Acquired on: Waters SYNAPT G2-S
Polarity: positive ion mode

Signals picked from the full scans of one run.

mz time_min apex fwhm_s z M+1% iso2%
521.264 14.66 1.1e4 26 1 29 -
595.240 14.66 8.6e3 26 1 34 -
782.760 14.80 8.7e3 26 1 66 -
782.567 14.89 5.9e6 35 1 48 14
808.582 14.89 1.2e6 39 1 47 -
760.580 14.89 4.5e5 72 1 42 10
552.400 14.89 6.0e4 47 1 35 8
790.564 14.89 1.4e4 30 - - -
413.264 14.89 9.9e3 25 - - -
434.234 14.95 3.9e4 21 1 26 -
309.220 14.95 9.6e3 21 - - -
804.548 15.01 4.2e6 16 1 46 -
663.451 15.01 2.1e6 16 1 44 9
830.563 15.01 9.1e5 16 1 46 -
820.522 15.01 9.0e5 39 1 45 18
685.432 15.01 5.3e5 16 1 42 8
607.388 15.01 3.1e5 16 1 38 8
846.538 15.01 1.8e5 47 1 45 -
745.475 15.01 1.4e5 16 1 42 -
495.264 15.01 1.2e5 16 1 29 6
551.326 15.01 9.8e4 16 1 35 -
439.202 15.01 5.8e4 16 - - -
574.381 15.01 4.3e4 16 1 34 -
383.139 15.01 3.4e4 12 - - -
761.449 15.01 3.1e4 42 1 46 21
327.077 15.01 3.1e4 12 - - -
771.490 15.01 2.8e4 16 1 48 -
621.482 15.01 2.5e4 16 1 44 -
456.216 15.01 2.2e4 21 1 29 -
812.538 15.01 1.6e4 42 1 47 36
478.198 15.01 1.5e4 16 - - -
800.538 15.01 1.4e4 81 - - -
723.492 15.01 1.2e4 16 - - -
782.624 15.01 1.1e4 39 1 73 -
494.172 15.01 8.9e3 21 - - -
701.406 15.09 1.6e5 21 1 41 14
790.555 15.09 1.5e4 26 - - -
708.509 15.09 9.6e3 17 1 48 -
337.273 15.16 1.5e4 47 1 24 -
531.267 15.16 1.4e4 30 1 28 -
473.264 15.16 1.3e4 30 1 26 -
578.412 15.24 2.1e4 17 - - -
838.554 15.24 1.1e4 72 1 41 -
788.520 15.24 8.8e3 17 - - -
769.544 15.30 1.2e5 17 - - -
791.557 15.30 4.6e4 14 1 62 -
716.520 15.30 3.8e4 17 1 46 -
820.580 15.30 3.6e4 30 1 38 -
742.535 15.30 3.2e4 21 1 45 -
575.501 15.30 2.2e4 17 1 39 10
738.501 15.30 1.6e4 21 1 65 -
764.517 15.30 1.6e4 21 - - -
601.516 15.30 1.6e4 21 1 44 -
780.503 15.30 1.3e4 30 1 32 27
840.572 15.30 1.1e4 42 1 53 109
750.512 15.30 9.5e3 21 - - -
786.596 15.39 1.4e5 39 1 41 12
284.331 15.39 1.2e4 120 - - -
814.556 15.39 1.1e4 30 1 43 46
441.295 15.39 1.0e4 16 - - -
810.524 15.39 8.8e3 44 1 33 -
706.535 15.39 8.2e3 26 1 46 -
732.551 15.45 3.2e5 17 1 41 10
754.532 15.45 9.5e4 17 1 43 -
770.506 15.45 7.4e4 17 1 43 22
681.239 15.45 2.9e4 17 1 31 -
627.531 15.45 1.7e4 30 1 40 -
792.584 15.45 9.3e3 35 1 36 -
796.523 15.51 8.1e5 21 1 42 19
643.283 15.51 2.8e5 16 1 28 21
595.283 15.51 1.7e5 12 1 25 5
848.537 15.51 9.3e4 21 1 43 -
659.256 15.51 6.5e4 21 1 28 28
665.264 15.51 5.7e4 21 1 31 -
823.537 15.51 4.9e4 21 1 76 -
617.265 15.51 4.4e4 16 1 25 -
611.254 15.51 3.2e4 25 1 28 -
737.448 15.51 2.6e4 21 1 42 19
633.238 15.51 2.0e4 12 - - -
768.550 15.51 2.0e4 26 - - -
667.279 15.51 2.0e4 16 - - -
363.287 15.51 1.7e4 21 1 23 -
703.571 15.51 1.6e4 51 1 40 11
619.282 15.51 1.3e4 21 1 27 -
790.534 15.51 1.2e4 16 - - -
683.248 15.51 9.9e3 12 - - -
830.493 15.51 8.2e3 16 - - -
758.567 15.59 3.1e6 21 1 44 -
780.548 15.59 9.9e5 21 1 43 -
603.290 15.59 2.0e5 26 1 28 14
313.273 15.59 1.6e5 17 1 18 2
621.299 15.59 8.0e4 21 1 28 12
537.280 15.59 7.5e4 17 1 27 5
361.273 15.59 6.3e4 26 1 22 -
555.290 15.59 4.9e4 17 1 27 -
721.475 15.59 3.3e4 21 1 39 -
585.279 15.59 2.3e4 26 1 30 26
269.226 15.59 1.9e4 26 - - -
808.509 15.59 1.8e4 21 1 49 -
520.262 15.59 1.6e4 17 - - -
287.236 15.59 1.1e4 26 - - -
317.062 15.59 9.4e3 21 - - -
725.554 15.59 9.2e3 26 1 42 -
836.535 15.59 8.8e3 35 1 35 -
339.288 15.65 5.9e4 26 1 21 -
563.295 15.65 2.8e4 22 1 30 -
581.306 15.65 2.2e4 22 1 33 -
546.279 15.65 2.0e4 17 - - -
341.303 15.65 1.3e4 22 - - -
499.153 15.65 8.8e3 21 - - -
393.239 15.65 8.2e3 17 - - -
637.267 15.74 1.7e4 17 1 21 -
570.280 15.74 1.5e4 22 - - -
814.406 15.94 1.3e4 21 - - -
814.604 15.94 1.1e4 12 - - -
814.470 15.94 1.1e4 26 - - -
808.848 15.94 1.0e4 21 - - -
808.646 15.94 8.2e3 16 - - -
808.944 16.01 1.1e4 16 - - -
808.787 16.01 1.1e4 21 - - -
808.742 16.01 1.0e4 16 - - -
808.891 16.01 9.3e3 16 - - -
814.539 16.01 8.9e3 21 - - -
113.964 16.09 1.0e4 17 - - -
246.862 16.23 4.6e4 17 1 7 -
318.791 16.23 1.3e4 20 - - -
218.867 16.23 8.6e3 17 - - -
202.872 16.23 8.1e3 17 - - -
311.080 18.39 3.2e4 27 - - -
